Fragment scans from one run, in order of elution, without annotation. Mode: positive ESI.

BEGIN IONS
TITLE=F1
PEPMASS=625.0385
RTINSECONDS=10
622.0289 100
623.0320 17
540.0059 11
477.9895 4
558.0159 4
475.9944 3
393.9711 2
END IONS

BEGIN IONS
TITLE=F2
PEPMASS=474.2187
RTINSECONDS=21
132.1022 100
86.0974 36
133.1059 11
279.0388 6
145.0491 5
163.0613 4
87.1006 4
85.0293 3
261.0281 2
END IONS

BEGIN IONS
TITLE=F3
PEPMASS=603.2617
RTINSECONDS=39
243.1338 100
197.1289 35
261.1444 24
132.1016 22
244.1383 16
225.1235 6
198.1315 3
86.0977 3
245.1376 3
365.1032 2
262.1489 2
102.0544 2
END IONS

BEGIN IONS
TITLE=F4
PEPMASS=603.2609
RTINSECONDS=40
243.1337 100
197.1283 40
132.1017 24
261.1450 23
244.1361 16
365.1081 7
86.0963 6
225.1221 5
279.0409 5
102.0556 4
END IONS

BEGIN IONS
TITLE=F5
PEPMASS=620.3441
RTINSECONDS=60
540.0065 100
477.9891 44
558.0164 36
475.9940 22
393.9717 21
455.9879 20
413.9774 13
415.9736 13
541.0082 12
331.9530 12
351.9601 8
457.9819 6
289.9419 5
353.9542 5
478.9872 5
559.0202 5
269.9373 4
291.9373 4
329.9582 4
290.9252 4
333.9491 4
373.9646 3
391.9810 3
395.9651 3
311.9491 3
349.9632 3
245.9370 3
394.9707 3
602.0256 3
416.9626 3
125.9917 3
287.9467 3
309.9525 3
496.0023 3
476.9927 2
411.9796 2
END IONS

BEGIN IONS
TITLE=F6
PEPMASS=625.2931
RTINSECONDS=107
622.0292 100
623.0315 28
540.0060 14
477.9890 6
558.0170 5
475.9933 3
393.9716 3
455.9880 3
415.9721 3
413.9771 2
541.0073 2
END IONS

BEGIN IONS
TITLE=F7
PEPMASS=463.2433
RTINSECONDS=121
136.0757 100
215.1404 13
129.1023 12
239.1541 9
181.0955 7
299.1389 7
343.2397 7
119.0490 6
239.1122 6
292.1290 5
240.1323 5
137.0777 5
146.0918 5
147.0434 5
241.1404 4
128.0811 4
238.0414 4
317.9946 3
275.1053 3
367.2078 3
130.1074 3
211.1200 3
END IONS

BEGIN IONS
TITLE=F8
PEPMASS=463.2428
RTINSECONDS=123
136.0760 100
129.1018 23
119.0493 18
215.1405 18
137.0790 11
299.1414 10
240.1335 8
181.0979 8
239.1499 6
367.2111 6
129.0650 5
147.0436 4
211.1199 4
91.0560 4
146.0951 4
84.0819 4
101.0708 4
128.0798 4
177.0482 4
292.1304 4
239.1205 3
130.1098 3
257.1297 3
350.1825 3
END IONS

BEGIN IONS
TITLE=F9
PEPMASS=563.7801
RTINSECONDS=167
244.1296 100
147.0762 28
280.1664 14
245.1329 13
181.0987 9
377.2200 9
227.1028 8
504.2444 7
233.1293 6
130.0515 5
407.2308 5
308.1563 5
136.0767 5
70.0646 4
179.1167 4
349.2236 4
153.1021 4
559.3207 3
261.1221 3
474.2751 3
510.2673 3
290.1453 3
148.0810 3
505.2496 3
207.1147 3
299.2076 3
408.1992 3
425.2402 3
237.1254 3
281.1666 3
443.2370 3
389.2132 3
301.1536 2
209.1285 2
379.2236 2
278.1592 2
END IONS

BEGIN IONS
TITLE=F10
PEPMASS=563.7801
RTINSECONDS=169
244.1301 100
147.0757 28
377.2188 13
245.1315 11
227.1014 11
130.0496 9
504.2433 9
280.1631 9
233.1304 8
407.2262 7
261.1224 6
181.0972 6
153.1019 6
237.1224 5
136.0767 5
207.1116 4
540.2775 4
389.2262 4
91.0395 4
278.1530 3
440.7373 3
148.0826 3
550.2597 3
474.2679 3
408.1951 3
145.0495 3
386.6568 3
425.2368 3
378.2236 3
440.1718 3
228.1239 3
359.2115 3
290.1470 2
299.2116 2
308.1628 2
226.1181 2
END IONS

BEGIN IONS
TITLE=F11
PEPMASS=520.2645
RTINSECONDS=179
136.0753 100
250.1193 56
129.1020 36
215.1384 31
240.1354 26
146.0605 24
239.1499 23
292.1286 18
233.0930 18
181.0963 15
191.0816 11
343.2355 10
137.0789 9
278.1124 9
257.1263 8
251.1213 8
337.1170 7
257.1619 7
129.0654 7
205.0988 7
240.1033 6
367.2115 6
147.0461 6
309.1250 5
87.0567 5
188.0688 5
239.1148 5
222.1252 5
351.1704 5
368.1918 5
119.0479 5
420.1927 5
88.0391 4
146.0910 4
234.0942 4
241.1384 4
END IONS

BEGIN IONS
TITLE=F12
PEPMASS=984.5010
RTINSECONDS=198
984.4996 100
838.4291 20
524.2718 17
411.1872 12
839.4338 10
157.0969 8
437.2372 7
739.3618 7
820.4197 6
185.0929 6
638.3180 6
800.4173 5
496.2748 5
721.3550 5
740.3671 4
821.4191 4
324.1542 4
967.4742 4
525.2722 4
897.4716 3
412.1930 3
966.4827 3
461.2338 3
329.1775 3
574.3170 2
840.4391 2
282.1464 2
898.4712 2
227.1054 2
497.2816 2
810.4297 2
454.2263 2
621.2949 2
801.4151 2
340.1868 2
639.3159 2
END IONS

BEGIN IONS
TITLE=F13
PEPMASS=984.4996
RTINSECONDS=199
984.4999 100
838.4272 18
524.2713 16
411.1879 12
839.4357 11
185.0922 11
739.3600 10
157.0981 10
638.3152 9
437.2400 8
820.4250 8
800.4195 7
324.1543 5
461.2361 5
721.3511 4
525.2767 4
967.4780 4
340.1867 3
801.4206 3
639.3161 3
740.3690 3
821.4244 3
329.1838 3
496.2733 3
897.4581 3
227.1036 3
412.1872 3
438.2393 3
551.2880 3
574.3165 3
810.4461 2
282.1451 2
621.2889 2
556.3023 2
722.3527 2
620.3102 2
END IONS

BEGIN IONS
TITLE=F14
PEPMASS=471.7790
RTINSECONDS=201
244.1291 100
147.0769 49
136.0757 27
181.1328 19
209.1270 16
245.1325 15
130.0493 15
255.1353 13
246.1339 11
169.1332 11
227.1018 11
129.1033 10
207.1137 10
419.2662 9
179.1174 9
308.1970 7
84.0817 7
211.1444 7
70.0667 6
467.2860 6
322.2109 6
227.1396 6
422.6919 6
197.1283 6
183.1475 6
228.1237 6
365.1563 6
336.1918 5
449.2799 5
400.6739 5
354.2050 5
147.0455 5
326.2093 5
334.1425 5
278.1860 4
342.1560 4
END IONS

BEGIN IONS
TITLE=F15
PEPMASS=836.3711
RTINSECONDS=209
428.2514 100
218.1128 37
339.2033 32
429.2529 28
782.3399 25
355.0960 20
183.1489 18
327.0998 16
411.2253 13
565.2311 12
764.3315 11
200.1034 11
337.0866 10
693.2930 10
452.1498 10
325.0827 9
211.1438 8
340.2038 8
783.3452 8
363.1214 8
201.0891 8
297.0940 8
535.2173 8
765.3334 7
752.3303 7
422.1396 7
753.3283 7
279.0969 6
345.1109 6
434.1333 5
356.0983 5
819.3558 5
331.1961 4
566.2363 4
391.1167 4
409.1276 4
END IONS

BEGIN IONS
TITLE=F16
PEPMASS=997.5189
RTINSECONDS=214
569.2928 100
997.5224 43
570.2977 26
656.3235 21
865.4728 16
437.2399 11
657.3282 9
185.1646 9
524.2717 7
411.1932 7
552.2752 7
324.1516 7
526.2802 7
213.1583 6
866.4684 6
571.3044 6
455.2224 5
342.2068 5
508.2780 5
472.2373 5
786.3829 5
658.3367 4
157.0969 4
411.2267 4
752.3847 4
END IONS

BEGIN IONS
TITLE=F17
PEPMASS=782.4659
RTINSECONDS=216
244.1280 100
782.4647 39
129.1009 25
245.1320 19
341.2541 18
226.1184 15
197.1653 14
147.0760 14
354.2140 12
504.2424 12
313.2583 11
537.3753 10
621.3695 10
425.2529 10
720.4401 9
169.1349 9
84.0800 9
323.2448 8
524.3160 7
261.1245 7
183.1490 7
211.1443 6
228.1685 6
342.2590 6
200.1804 6
661.4020 6
525.3153 5
130.0518 5
227.1054 5
101.1056 5
70.0685 4
END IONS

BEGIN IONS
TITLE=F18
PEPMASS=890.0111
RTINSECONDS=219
470.2245 100
569.2920 98
587.3036 59
658.3415 57
488.2363 49
452.2137 44
759.3903 34
300.1540 33
171.1133 33
570.2992 32
659.3409 27
741.3740 26
640.3288 25
471.2290 24
300.1212 23
872.4727 23
399.1864 22
588.3090 17
760.3921 17
873.4782 14
143.1173 13
559.2710 13
442.2308 12
341.1771 12
460.2434 11
244.1307 11
641.3356 11
489.2407 11
541.2636 11
270.1451 11
642.3138 11
387.1888 11
559.3069 11
359.1924 10
551.2775 10
742.3795 10
END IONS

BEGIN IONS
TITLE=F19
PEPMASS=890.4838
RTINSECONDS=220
470.2245 100
569.2933 75
890.4836 68
658.3427 50
488.2361 50
587.3002 49
452.2126 40
300.1550 38
171.1127 33
759.3890 30
570.2944 28
471.2292 27
659.3416 24
551.2784 23
640.3328 22
741.3744 20
300.1210 20
489.2397 16
143.1173 16
588.3078 15
760.3908 15
872.4741 15
270.1451 15
387.1906 14
460.2437 13
272.1598 13
399.1896 12
453.2137 12
559.3060 12
282.1078 12
217.1156 12
541.2614 11
641.3281 11
630.3475 11
369.1753 11
559.2753 10
END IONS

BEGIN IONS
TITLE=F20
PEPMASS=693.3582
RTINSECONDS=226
129.1026 100
243.1097 88
386.2045 76
229.1007 59
243.1328 55
693.3613 55
239.1504 52
240.1349 48
372.1526 45
132.0764 43
371.1942 43
132.1018 41
399.2021 40
201.1064 35
597.2695 34
684.8552 34
369.1765 34
342.1854 30
244.1279 28
271.1393 28
257.1608 28
197.1291 27
351.1669 26
368.1924 26
503.2461 24
355.1247 24
628.3078 24
684.3502 23
486.2254 23
340.1335 22
84.0460 22
614.3033 22
226.0812 22
101.0724 21
157.0968 21
528.2415 21
END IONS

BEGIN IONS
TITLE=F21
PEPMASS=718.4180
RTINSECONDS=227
244.1291 100
169.1337 31
197.1291 20
514.2828 19
504.2469 18
524.3198 18
185.1653 18
612.3412 16
147.0766 15
213.1604 13
310.2121 13
514.7842 13
612.8422 13
245.1311 12
226.1186 12
354.2133 10
425.2523 10
621.3716 8
505.2458 6
525.3217 6
198.1263 5
356.1935 5
407.1932 4
515.2861 4
170.1375 4
261.1234 4
227.1038 4
70.0660 4
613.3435 4
86.0969 4
426.2550 4
496.3258 3
409.2787 3
311.2171 3
355.2191 3
233.1282 3
END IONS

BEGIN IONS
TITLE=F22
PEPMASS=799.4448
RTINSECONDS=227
244.1295 100
216.1234 28
311.1996 25
504.2440 24
263.1756 21
321.1820 19
234.1334 18
720.4418 17
524.3161 16
293.1849 15
339.1899 15
354.2117 13
329.2056 12
772.4257 11
226.1184 11
265.1912 11
245.1329 10
291.1707 10
425.2488 10
347.2213 9
621.3745 9
147.0777 9
230.1369 8
212.1252 8
357.1991 7
169.1339 7
375.2123 7
784.4414 7
514.2850 7
514.7792 7
612.3480 7
757.9202 7
505.2488 7
197.1298 6
487.2916 6
772.9299 6
END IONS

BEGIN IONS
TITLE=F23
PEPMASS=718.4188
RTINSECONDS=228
244.1295 100
169.1332 32
147.0772 23
197.1282 19
524.3176 18
185.1645 16
354.2148 16
425.2521 16
612.3408 14
504.2448 14
213.1600 14
514.2843 13
226.1183 13
245.1304 12
612.8441 12
310.2123 10
621.3726 9
514.7826 9
525.3229 7
70.0662 7
198.1263 6
227.1060 6
86.0982 5
505.2462 4
261.1227 4
407.1900 4
426.2574 4
129.1028 4
170.1393 4
243.1480 3
356.1943 3
515.2840 3
455.2624 3
613.3488 3
622.3732 3
311.2132 3
END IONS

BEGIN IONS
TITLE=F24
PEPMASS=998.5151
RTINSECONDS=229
998.5146 100
828.4105 58
355.1621 53
454.2301 51
624.3363 45
737.4150 28
226.1190 26
829.4133 25
625.3398 22
567.3145 21
525.2673 18
981.4883 15
738.4214 12
455.2375 10
596.3462 9
426.2369 9
568.3130 8
851.4612 8
709.4264 7
526.2650 7
811.3793 7
830.4147 6
626.3437 6
327.1673 6
603.3053 6
497.2692 6
852.4604 6
198.1228 5
356.1596 5
372.1861 5
227.1208 5
982.4925 5
262.1022 5
396.2200 5
681.3591 4
682.3524 4
END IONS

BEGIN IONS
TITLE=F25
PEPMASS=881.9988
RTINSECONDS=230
244.1293 100
881.9991 87
539.3168 30
426.2348 30
504.2444 23
735.4403 14
511.3234 13
245.1327 12
129.1024 12
408.2240 11
720.4387 11
398.2406 10
524.3204 10
540.3197 9
147.0772 8
354.2144 8
440.2493 7
327.1646 7
427.2391 7
736.4453 7
505.2472 6
425.2495 6
407.1936 5
226.1170 5
759.9363 5
621.3702 5
721.4398 4
784.4376 4
512.3300 4
227.1031 4
636.3683 3
422.2403 3
622.3623 3
707.4432 3
521.3066 3
261.1223 3
END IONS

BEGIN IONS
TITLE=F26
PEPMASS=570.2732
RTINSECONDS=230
169.1337 100
338.1338 39
328.2232 37
197.1284 35
166.0871 29
120.0796 21
565.2275 16
547.2215 13
241.0848 12
409.2076 11
237.1230 10
231.1676 10
255.0988 10
511.1942 10
529.2044 9
70.0665 9
84.0457 9
416.1774 9
437.2010 8
347.1722 7
155.0840 7
310.1396 7
213.0845 6
183.1485 6
167.0855 6
170.1354 6
410.2076 6
329.2251 5
339.2079 5
292.1320 5
519.2255 5
530.2118 5
398.1704 5
129.1037 5
380.1573 5
104.0518 4
END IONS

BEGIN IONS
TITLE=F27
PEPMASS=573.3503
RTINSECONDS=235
129.1021 100
233.1279 39
84.0820 39
261.1234 39
183.1484 34
86.0975 34
136.0740 32
405.7294 29
131.1168 27
230.1501 25
120.0796 21
226.1549 20
217.1337 19
341.2560 18
434.2365 18
499.2668 17
242.1512 17
360.1909 16
550.3364 15
228.1703 14
262.1261 13
313.2605 13
200.1737 13
323.2457 12
227.1033 12
245.1299 12
211.1438 12
234.1294 12
554.3665 12
402.2131 12
239.1495 12
406.2269 11
197.1649 10
235.1431 10
295.1654 10
536.3513 9
END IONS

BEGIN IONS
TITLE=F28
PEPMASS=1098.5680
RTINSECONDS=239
643.3293 100
1098.5638 52
644.3305 45
357.1785 28
496.2781 26
456.2446 26
397.2092 21
852.4472 17
284.1244 15
645.3315 11
739.3647 10
339.1634 10
369.2156 9
428.2501 8
951.5066 8
457.2515 7
497.2786 6
398.2133 6
358.1777 6
742.4007 6
625.3215 6
197.1285 5
410.2425 5
853.4536 5
835.4200 4
438.2347 4
243.1281 4
856.4422 4
740.3619 4
468.2797 3
952.5117 3
836.4395 3
553.2973 3
411.2388 3
155.0848 3
722.3444 3
END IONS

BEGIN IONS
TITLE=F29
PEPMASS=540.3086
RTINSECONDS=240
215.1380 100
200.1386 59
155.1181 30
70.0663 17
308.1989 17
183.1109 17
86.0975 17
216.1414 15
537.3077 12
141.1000 10
183.1493 10
228.1319 9
426.2723 9
230.1407 9
538.3065 9
129.1048 8
312.1928 8
230.1071 8
211.1455 8
263.1389 7
316.1880 7
212.1337 7
409.2497 6
519.2812 6
246.1505 6
313.1489 6
169.0965 6
171.1130 6
509.3005 6
440.2492 5
365.2204 5
84.0812 5
195.1207 5
199.1077 5
END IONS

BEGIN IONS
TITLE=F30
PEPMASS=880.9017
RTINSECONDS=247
718.3419 100
832.3685 46
235.0930 44
605.2570 40
719.3424 39
534.2197 35
622.2305 34
331.1243 24
690.3444 24
605.2054 24
349.1368 22
833.3738 22
332.1139 20
212.1046 20
475.1769 19
720.3499 17
202.0826 17
388.1490 17
623.2310 16
700.3297 15
872.3958 15
647.3033 14
565.2092 14
815.3440 14
183.1514 14
598.2900 13
587.2503 13
217.0822 12
350.1372 12
419.1953 12
587.1932 12
604.2200 12
513.7448 11
691.3429 11
535.2215 11
484.2442 11
END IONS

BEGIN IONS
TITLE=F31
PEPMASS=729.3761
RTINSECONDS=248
248.1392 100
233.1286 97
261.1231 93
276.1335 61
187.1075 60
231.1131 58
129.1022 55
424.1870 48
389.2187 43
495.2224 27
258.1240 25
623.3179 25
136.0755 24
230.1292 20
120.0809 19
371.2087 16
262.1257 16
200.1392 15
277.1401 15
186.0910 14
315.2021 14
249.1429 13
259.1089 13
624.3226 12
425.1883 12
363.2033 11
720.3707 11
234.1303 11
372.1964 11
390.2241 10
232.1150 10
521.2415 10
203.1177 10
405.2115 9
396.1913 9
720.8750 9
END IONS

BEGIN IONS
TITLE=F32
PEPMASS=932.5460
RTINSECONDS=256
932.5470 100
714.4191 36
339.2025 32
452.2881 27
615.3511 22
502.2659 17
715.4224 16
211.1439 16
601.3336 15
827.5031 15
391.1980 10
828.5042 10
183.1493 9
616.3528 9
292.1297 8
587.3554 8
453.2914 7
324.2282 7
686.4254 6
602.3396 6
504.2806 6
503.2686 5
340.2049 5
609.3229 5
242.1495 4
819.4653 4
405.2145 4
264.1365 4
474.2738 3
617.3594 3
341.2555 3
424.2908 3
716.4264 3
573.3400 3
588.3585 3
392.2019 3
END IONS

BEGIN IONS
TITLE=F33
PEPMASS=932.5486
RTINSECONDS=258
932.5482 100
714.4198 38
715.4219 23
339.2036 23
452.2888 23
615.3497 21
211.1416 19
827.5076 16
502.2674 14
601.3334 12
183.1504 11
391.2012 11
504.2839 11
587.3540 9
616.3571 9
292.1353 9
828.5028 9
609.3347 6
602.3389 6
588.3573 5
503.2703 5
324.2274 5
453.2869 5
392.1964 4
686.4208 4
340.2020 4
219.1302 4
819.4636 4
687.4391 4
264.1357 3
END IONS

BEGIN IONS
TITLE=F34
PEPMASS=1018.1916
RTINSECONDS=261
261.1246 100
640.3677 92
187.1073 85
233.1298 76
424.1882 70
129.1028 66
809.4181 58
883.4357 55
495.2247 52
623.3216 45
641.3729 40
535.2687 37
315.2054 36
810.4280 33
1000.1871 31
535.7706 31
1000.5112 31
521.2421 30
755.3415 29
425.1828 28
417.1455 28
386.2407 27
136.0750 26
835.4280 26
908.4559 26
834.9244 26
819.9141 26
908.9529 26
591.8104 26
1000.8430 26
243.1112 25
884.4330 23
965.5054 23
1018.1912 23
886.4514 22
200.1375 22
END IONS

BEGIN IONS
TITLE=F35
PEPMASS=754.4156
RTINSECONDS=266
347.1732 100
200.1036 46
460.2567 41
120.0814 26
295.1679 21
172.1095 20
573.3399 18
330.1455 16
348.1733 15
329.1652 15
443.2329 14
461.2633 13
754.4146 12
442.2492 12
86.0980 11
182.0917 11
332.1982 10
415.2348 10
432.2660 9
261.1592 8
555.3257 8
574.3470 7
414.2542 7
545.3470 7
444.2371 7
302.1486 7
319.1756 7
416.2383 7
556.3176 7
155.0792 7
233.1629 6
433.2656 6
355.2371 6
199.1788 6
374.2472 6
219.1136 5
END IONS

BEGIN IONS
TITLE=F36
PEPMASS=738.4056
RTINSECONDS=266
231.1716 100
615.3584 96
263.1396 96
630.3635 89
500.2741 84
630.8632 83
410.2124 80
615.8588 75
515.2816 69
458.7386 68
395.2052 58
500.7784 54
443.7348 52
441.3092 49
515.7837 47
571.8229 45
410.7166 41
86.0969 40
211.1458 40
459.2403 40
572.3227 39
631.3658 38
556.8174 37
183.1493 36
444.2359 33
395.7096 32
70.0662 31
501.2813 30
419.2169 25
233.0958 25
226.1552 25
396.2130 24
557.3217 23
405.2245 20
616.3618 20
524.2871 19
END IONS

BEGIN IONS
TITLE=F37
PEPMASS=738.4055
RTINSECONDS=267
231.1722 100
500.2774 79
630.8641 76
630.3615 76
263.1400 67
615.8585 66
515.2814 66
410.2148 61
395.2051 59
443.7330 56
615.3566 55
458.7399 52
500.7791 47
515.7810 47
410.7138 45
86.0975 43
459.2404 41
211.1438 38
183.1518 36
571.8258 35
395.7076 34
444.2366 33
70.0668 31
396.2114 29
556.8157 28
631.3658 28
233.0946 26
467.7434 25
441.3063 25
501.2808 23
217.1339 21
516.2851 19
419.2173 19
381.2085 19
557.3184 19
572.3206 18
END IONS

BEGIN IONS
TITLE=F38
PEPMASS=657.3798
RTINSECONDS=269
231.1716 100
419.2184 69
395.2075 69
500.2773 58
183.1502 51
410.2140 47
443.7343 46
515.2832 46
458.7397 44
211.1450 43
86.0971 39
524.2865 39
467.7452 39
419.7198 38
395.7090 38
396.2147 37
381.2109 37
500.7783 33
405.2244 33
441.3087 31
404.7292 30
410.7137 30
459.2411 28
515.7841 27
630.3647 27
444.2369 26
615.3577 25
70.0669 25
468.2468 24
630.8666 24
524.7885 23
615.8619 20
571.8251 18
501.2808 18
381.7124 17
556.8182 17
END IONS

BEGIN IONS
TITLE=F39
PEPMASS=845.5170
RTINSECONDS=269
845.5178 100
339.2040 42
452.2885 35
211.1455 30
615.3510 28
502.2690 25
714.4207 25
183.1497 18
601.3380 17
616.3527 13
715.4205 12
292.1319 12
391.2004 12
587.3599 11
732.4343 11
340.2065 10
453.2914 10
324.2295 10
504.2812 8
264.1364 8
602.3387 7
522.2961 7
341.2562 6
242.1506 6
733.4399 5
503.2701 5
405.2168 5
686.4248 5
588.3600 4
212.1485 4
474.2760 4
424.2905 4
263.1413 4
86.0975 4
235.1463 4
306.2180 4
END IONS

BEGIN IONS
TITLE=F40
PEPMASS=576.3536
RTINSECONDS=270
404.7295 100
390.7318 57
405.2311 53
342.2056 41
231.1716 36
183.1505 35
391.2335 28
155.0827 26
86.0975 25
447.2745 24
410.2539 24
461.2722 19
356.2024 19
342.7072 18
211.1455 18
467.2754 16
70.0667 15
447.7753 15
331.1956 14
127.0874 12
405.7323 12
313.6943 12
461.7732 10
564.3295 10
317.1973 9
240.1592 8
254.1546 8
356.7043 8
393.2274 7
391.7350 7
382.2584 7
439.2796 6
327.6925 6
450.2496 6
441.3098 6
283.1705 6
END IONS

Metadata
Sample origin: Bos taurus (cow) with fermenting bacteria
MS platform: maXis
Study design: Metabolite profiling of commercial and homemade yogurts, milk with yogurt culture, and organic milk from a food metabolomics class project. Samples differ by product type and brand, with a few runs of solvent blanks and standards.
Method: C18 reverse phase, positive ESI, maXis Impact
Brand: Kroger
Material: yogurt
Extract: ethanol-water (19:1)
Data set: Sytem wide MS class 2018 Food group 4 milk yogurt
